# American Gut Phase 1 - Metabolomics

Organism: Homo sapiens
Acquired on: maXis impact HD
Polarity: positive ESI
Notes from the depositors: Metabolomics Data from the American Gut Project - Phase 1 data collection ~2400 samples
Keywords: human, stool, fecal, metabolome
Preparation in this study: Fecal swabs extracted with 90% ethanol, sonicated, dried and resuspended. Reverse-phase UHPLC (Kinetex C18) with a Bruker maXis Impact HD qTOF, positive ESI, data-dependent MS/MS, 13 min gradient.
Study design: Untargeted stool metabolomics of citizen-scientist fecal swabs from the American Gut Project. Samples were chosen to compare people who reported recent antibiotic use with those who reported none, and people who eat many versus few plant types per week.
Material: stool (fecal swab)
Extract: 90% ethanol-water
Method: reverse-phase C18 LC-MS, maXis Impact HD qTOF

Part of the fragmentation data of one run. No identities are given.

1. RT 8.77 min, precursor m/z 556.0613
98.978 83
99.086 96
108.085 68
115.075 85
117.093 521
124.087 129
133.061 83
133.089 63
146.113 68
151.145 65
157.102 126
157.122 148
175.132 380
177.076 76
186.128 199
188.029 74
195.146 124
196.139 72
215.146 131
224.171 68
227.200 659
228.215 94
233.173 460
244.167 122
255.235 65
264.267 68
273.183 148
291.221 264
313.200 81
314.295 83
331.227 65
389.243 98
429.290 181
493.440 68
553.405 999
554.421 423

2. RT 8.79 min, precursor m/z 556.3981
75.042 70
81.031 286
115.077 211
116.075 68
117.091 999
118.090 96
137.109 85
146.112 181
157.103 109
175.132 963
176.133 141
177.056 70
177.116 81
186.126 408
195.808 73
215.165 68
227.201 711
233.170 329
244.166 401
255.164 175
255.238 81
273.182 77
280.191 73
291.218 230
322.315 94
387.283 87
398.287 68
407.317 94
505.329 109
524.498 79
536.512 120
553.303 77
553.402 145
554.411 201
554.461 98
554.840 109

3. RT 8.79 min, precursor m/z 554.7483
81.031 229
99.078 202
101.097 91
102.067 104
115.072 111
117.090 999
118.095 173
124.094 131
133.088 98
146.112 101
157.102 166
157.125 176
175.133 650
176.135 131
185.111 170
186.124 258
191.170 91
195.156 170
215.146 330
222.160 131
227.199 783
233.175 278
255.235 157
273.189 212
281.119 108
283.265 137
291.215 278
299.302 131
351.238 127
371.238 408
407.294 95
429.278 166
465.341 104
505.090 153
535.281 95
552.624 173

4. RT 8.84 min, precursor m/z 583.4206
99.081 53
101.096 41
115.078 77
121.083 41
133.083 39
149.108 43
161.115 46
171.132 45
175.129 199
179.148 60
186.124 53
231.159 96
233.172 82
248.168 51
255.233 115
264.147 57
264.267 179
265.260 70
273.190 81
283.265 50
311.296 39
319.139 88
371.236 62
400.239 67
422.340 41
460.278 46
464.234 41
473.173 48
476.003 64
496.824 48
544.527 55
545.501 57
562.519 51
580.414 103
581.437 106
583.418 999

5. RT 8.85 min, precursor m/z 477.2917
98.984 999
267.174 108
435.360 185
436.369 42

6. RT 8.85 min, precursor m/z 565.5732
81.027 109
83.087 78
101.095 76
107.086 104
108.087 76
115.072 143
117.092 347
119.091 112
133.085 84
138.094 98
175.133 327
178.087 73
199.167 134
204.150 84
233.173 157
235.177 76
254.851 84
262.254 76
281.239 92
281.296 322
282.280 999
283.268 157
284.304 98
299.300 187
301.790 87
309.329 266
310.310 848
311.317 476
325.319 87
327.340 84
333.271 76
381.244 92
562.323 90
563.353 123
563.507 134
565.566 859

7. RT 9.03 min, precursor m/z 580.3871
83.056 80
103.071 65
115.076 204
117.089 163
135.106 72
171.119 69
173.116 67
175.134 106
227.203 137
243.946 74
255.231 104
256.231 93
263.284 72
273.187 78
280.273 63
281.297 156
282.281 271
283.259 87
284.262 69
289.165 69
292.223 95
298.269 74
310.309 89
312.307 65
313.199 76
323.292 95
324.291 85
359.249 78
374.342 67
505.340 178
563.547 156
577.411 82
577.507 63
578.411 150
580.391 999

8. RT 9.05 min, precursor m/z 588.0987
80.063 148
80.948 148
101.097 148
115.075 247
117.058 173
117.091 900
137.060 154
137.105 210
146.111 179
155.073 259
161.135 160
166.125 228
175.133 999
175.832 197
177.116 142
195.149 185
213.164 228
227.016 259
228.203 148
233.175 807
234.174 228
291.217 333
310.313 179
331.951 296
334.244 284
349.259 339
445.325 148
461.192 166
475.152 148
532.236 160
550.573 179
553.419 154
557.376 191
558.024 314
585.392 222
586.033 302

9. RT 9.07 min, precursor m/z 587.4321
87.044 119
97.106 55
99.079 162
115.075 159
117.092 935
118.095 56
137.107 44
146.114 91
151.075 44
154.128 81
157.121 170
173.088 48
175.133 999
176.109 56
176.137 112
177.111 42
190.174 44
204.150 115
204.923 66
231.158 44
233.174 509
234.183 83
248.848 55
262.202 98
282.278 72
297.299 48
311.297 53
349.260 133
359.391 50
455.326 62
511.406 50
541.377 58
558.016 119
583.893 56
585.406 73

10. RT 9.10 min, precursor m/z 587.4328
87.045 55
108.087 45
115.076 55
117.091 816
118.094 135
137.106 79
146.112 180
175.133 999
176.135 162
204.151 146
231.159 41
233.175 305
291.217 150
407.303 52
558.024 53
577.055 41
584.454 40
584.560 47

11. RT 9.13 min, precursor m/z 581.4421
113.055 28
117.093 26
146.113 38
155.105 27
157.071 27
185.115 34
225.062 32
227.203 32
233.172 33
241.974 27
245.229 27
255.232 123
280.264 63
282.284 82
283.282 34
303.305 33
310.309 65
313.326 28
323.300 44
324.291 76
341.346 27
367.371 57
372.240 28
385.388 30
393.359 37
396.380 31
401.407 31
477.338 30
502.520 26
520.376 36
561.466 27
563.577 32
564.534 30
579.448 27
579.535 52
581.438 999

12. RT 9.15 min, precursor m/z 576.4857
131.063 42
227.200 999
228.205 219
311.301 43
367.366 44
527.376 41
559.456 59
573.355 63
576.484 104

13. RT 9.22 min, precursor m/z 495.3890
98.985 999
116.994 71
127.141 53
190.112 58
195.180 85
242.289 63
243.145 95
255.213 69
267.170 222
269.863 42
283.260 58
285.186 63
285.300 48
381.112 85
411.397 50
426.795 45
435.269 53
435.360 333
436.355 42
457.338 63
480.472 100
490.815 56
492.563 63
493.209 42
493.419 45
493.443 69

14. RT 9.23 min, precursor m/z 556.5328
85.101 52
101.058 50
123.118 59
124.045 54
124.086 130
133.081 46
167.180 48
178.974 61
203.119 50
215.153 65
219.209 54
227.200 284
227.243 46
252.271 119
255.235 82
265.277 72
268.262 74
270.280 154
283.269 65
284.264 54
355.072 48
363.186 65
372.223 59
373.150 56
493.394 52
520.521 152
521.503 59
535.518 50
536.503 82
538.518 375
539.279 69
540.527 82
553.457 56
554.152 54
554.424 251
556.534 999

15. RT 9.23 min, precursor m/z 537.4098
81.071 119
85.103 80
87.046 330
89.061 119
101.100 111
121.095 111
123.115 84
133.089 183
177.114 111
199.905 92
200.919 127
217.005 111
229.210 92
254.248 131
255.224 119
267.168 80
271.278 107
281.304 326
282.233 100
282.277 999
283.259 88
284.286 84
285.005 111
299.306 330
300.307 80
308.113 95
326.266 115
331.079 131
465.378 123
474.495 115
498.527 88
533.111 103
534.340 159
534.566 207
535.388 92
535.450 92

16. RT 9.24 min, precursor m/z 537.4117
87.042 77
89.059 51
133.092 40
154.096 46
191.003 48
198.904 77
223.070 37
225.067 54
227.022 45
229.202 39
255.190 62
263.209 34
266.998 54
270.715 40
281.289 77
281.317 62
282.211 46
282.280 546
283.286 34
284.986 40
285.021 40
299.310 85
300.307 49
304.912 55
309.015 42
310.314 39
311.171 39
327.197 42
355.075 60
369.353 34
371.083 35
435.357 37
462.253 40
465.163 35
502.477 48
537.412 999

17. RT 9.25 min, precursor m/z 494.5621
81.071 43
98.984 821
100.989 36
111.121 41
116.992 124
251.147 45
255.230 124
264.270 36
267.167 75
268.260 34
283.263 61
284.269 34
308.820 37
323.302 34
433.346 47
435.281 57
435.359 205
437.242 34
451.347 41
453.309 45
457.326 37
478.477 34
481.098 41
492.337 34
492.483 45
494.569 999

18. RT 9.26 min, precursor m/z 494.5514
91.075 147
98.982 999
228.234 102
236.240 107
243.171 164
255.233 339
267.173 469
268.174 147
268.263 90
269.184 130
270.088 113
273.241 164
283.176 293
291.795 192
324.164 124
336.805 141
364.177 130
377.342 169
380.708 141
406.080 90
421.157 124
435.358 593
436.357 186
436.459 130
437.365 96
454.336 96
465.402 265
471.792 96
474.455 141
492.098 90

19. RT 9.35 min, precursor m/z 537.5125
87.046 177
89.065 95
135.106 119
175.017 95
175.127 88
189.165 71
198.909 133
203.135 126
205.933 78
207.030 78
219.221 150
236.239 163
252.264 78
254.244 82
254.267 129
264.265 462
266.284 119
282.282 999
283.285 258
284.045 88
284.337 95
285.014 88
296.199 116
299.308 462
300.308 82
311.291 78
330.276 122
355.184 75
371.127 99
449.310 85
457.319 95
518.500 272
519.494 139
524.191 75
534.386 150
534.553 82

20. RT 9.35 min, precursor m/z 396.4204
123.118 27
172.170 129
200.204 28
228.229 32
256.267 36
283.207 32
298.308 26
301.268 26
324.254 45
324.325 26
379.224 33
381.262 26
394.214 59
396.423 999

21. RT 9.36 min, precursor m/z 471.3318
98.987 62
153.039 49
167.090 62
223.123 44
267.302 83
301.188 73
309.801 49
334.301 44
353.214 60
426.408 68
435.389 73
468.557 47
469.151 52
471.331 999

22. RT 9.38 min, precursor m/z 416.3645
119.081 43
132.967 54
135.085 59
150.063 108
151.075 999
152.081 61
161.100 61
176.092 63
177.098 101
191.076 95
191.105 45
192.113 83
205.119 101
219.136 63
220.133 50
246.895 83
248.175 54
300.234 59
319.258 45
337.267 54
402.317 74
414.364 52
416.364 927

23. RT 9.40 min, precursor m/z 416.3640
119.083 65
123.084 54
150.067 52
151.075 999
152.080 48
165.092 48
191.107 245
416.368 705

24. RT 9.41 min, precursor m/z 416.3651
123.077 50
125.059 37
131.826 42
135.080 51
139.151 38
149.097 50
150.064 84
151.075 784
152.081 131
153.079 39
177.091 48
191.107 89
205.119 84
315.132 32
387.327 45
416.363 999

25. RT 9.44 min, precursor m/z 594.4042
87.045 350
107.069 86
115.110 92
117.096 109
133.089 76
145.080 99
175.129 86
226.185 92
227.201 56
255.232 86
256.237 79
257.911 73
283.259 76
300.084 99
309.325 175
310.311 369
311.295 386
312.297 73
313.278 66
317.258 66
327.334 244
355.176 73
471.322 59
473.429 73
478.443 96
508.995 63
515.319 155
577.515 59
591.304 59
591.371 69
591.417 76
592.368 115
592.422 89
592.891 139
594.403 999

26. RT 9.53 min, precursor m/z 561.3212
84.048 80
121.097 55
124.086 234
125.068 52
125.093 47
128.104 75
137.096 55
157.130 67
173.095 60
205.190 67
227.196 82
239.253 55
255.174 70
259.143 60
264.264 65
282.279 549
283.265 117
298.344 55
299.156 70
299.303 65
300.308 50
310.313 206
315.139 57
375.414 67
420.224 47
431.356 77
457.277 65
458.300 117
474.278 50
493.467 57
515.322 181
542.396 47
544.511 306
557.271 94
559.384 808
561.322 999

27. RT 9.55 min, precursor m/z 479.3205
87.044 108
98.984 999
100.988 44
267.175 124
293.228 40
375.200 44
435.360 146
436.358 47
479.316 134

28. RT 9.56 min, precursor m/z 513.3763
88.077 188
98.984 999
100.986 210
177.088 158
259.116 150
262.139 203
275.113 233
276.150 278
283.209 128
283.262 135
289.146 173
302.824 165
377.286 135
405.834 150
428.278 188
465.374 150
466.386 165
469.806 188
475.451 128
510.367 128
510.425 143
510.536 135
511.214 188
511.384 143
511.501 158

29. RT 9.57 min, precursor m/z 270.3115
197.093 766
217.155 599
268.263 999

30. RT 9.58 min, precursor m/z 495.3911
87.044 45
98.984 999
171.015 41
172.099 41
175.154 47
195.117 64
196.117 49
264.815 56
267.173 156
267.291 49
435.309 56
435.357 86
436.363 156
457.346 101
493.547 60

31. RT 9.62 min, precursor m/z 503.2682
121.064 518
233.177 573
248.215 444
275.105 518
335.119 425
454.730 314
457.286 999
458.240 444
483.344 389
501.331 444
501.384 592

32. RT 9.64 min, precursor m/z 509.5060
75.101 68
121.160 99
133.086 49
157.122 41
159.112 80
177.115 85
226.225 56
227.197 46
228.201 61
253.262 109
254.249 999
255.250 310
271.274 99
281.298 92
282.281 912
283.209 49
283.250 49
283.279 310
299.306 267
310.297 65
311.297 56
327.208 61
329.277 44
435.329 49
488.374 44
507.327 138
509.508 819

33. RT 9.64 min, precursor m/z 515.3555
84.044 148
98.984 74
217.186 34
239.110 56
256.268 29
261.127 44
417.240 37
473.263 37
496.823 49
497.394 29
499.325 27
512.498 123
513.240 42
513.360 30
513.417 40
515.356 999

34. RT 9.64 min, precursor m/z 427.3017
87.042 54
117.090 195
133.071 61
137.134 106
149.125 67
161.080 70
165.091 90
174.144 122
190.097 99
233.152 77
247.175 86
284.251 102
303.229 61
332.819 54
368.385 67
380.397 61
427.306 999

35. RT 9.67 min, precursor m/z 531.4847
133.083 56
133.096 85
227.202 61
268.252 74
355.230 106
393.106 66
511.403 50
528.397 58
528.542 50
529.112 42
529.378 48
531.490 999

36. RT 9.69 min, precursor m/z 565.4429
76.040 31
81.067 30
98.989 22
109.105 27
115.070 30
143.082 34
157.116 22
172.123 38
212.154 34
225.216 27
227.195 21
256.242 21
281.298 87
282.278 234
283.270 95
284.268 23
285.289 17
298.281 24
299.307 84
309.324 83
310.314 236
311.303 73
326.266 124
327.333 34
344.276 74
350.314 19
385.112 25
428.807 25
506.841 24
509.597 29
516.345 18
546.517 43
561.324 19
562.327 108
563.334 63
565.444 999

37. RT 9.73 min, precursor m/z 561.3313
124.086 203
130.087 35
177.116 49
226.119 42
227.200 64
255.199 39
277.179 32
282.274 110
283.272 35
283.867 46
309.328 64
310.229 33
310.311 67
327.344 36
330.155 30
457.280 52
500.350 36
515.317 81
539.615 45
559.384 711
559.512 81
559.609 39
561.324 999

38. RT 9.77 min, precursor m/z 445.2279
84.044 99
177.117 103
183.065 93
186.140 93
341.196 99
369.221 86
399.234 225
426.340 86
440.221 53
443.292 202
443.334 999

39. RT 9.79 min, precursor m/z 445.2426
95.925 80
107.966 165
123.079 80
142.938 85
173.133 63
177.091 60
178.145 60
255.151 49
283.266 82
319.075 85
341.180 55
395.723 85
443.291 335
443.336 486
443.509 74
445.239 999

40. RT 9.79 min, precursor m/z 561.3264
83.087 42
124.040 60
124.087 72
125.071 44
147.100 40
192.009 46
203.174 44
250.141 44
255.237 64
282.276 150
283.258 40
310.309 88
411.270 44
436.367 40
457.279 42
516.323 50
517.327 62
547.349 40
548.467 46
557.246 44
557.453 42
558.424 90
559.379 985
559.513 203
561.322 999
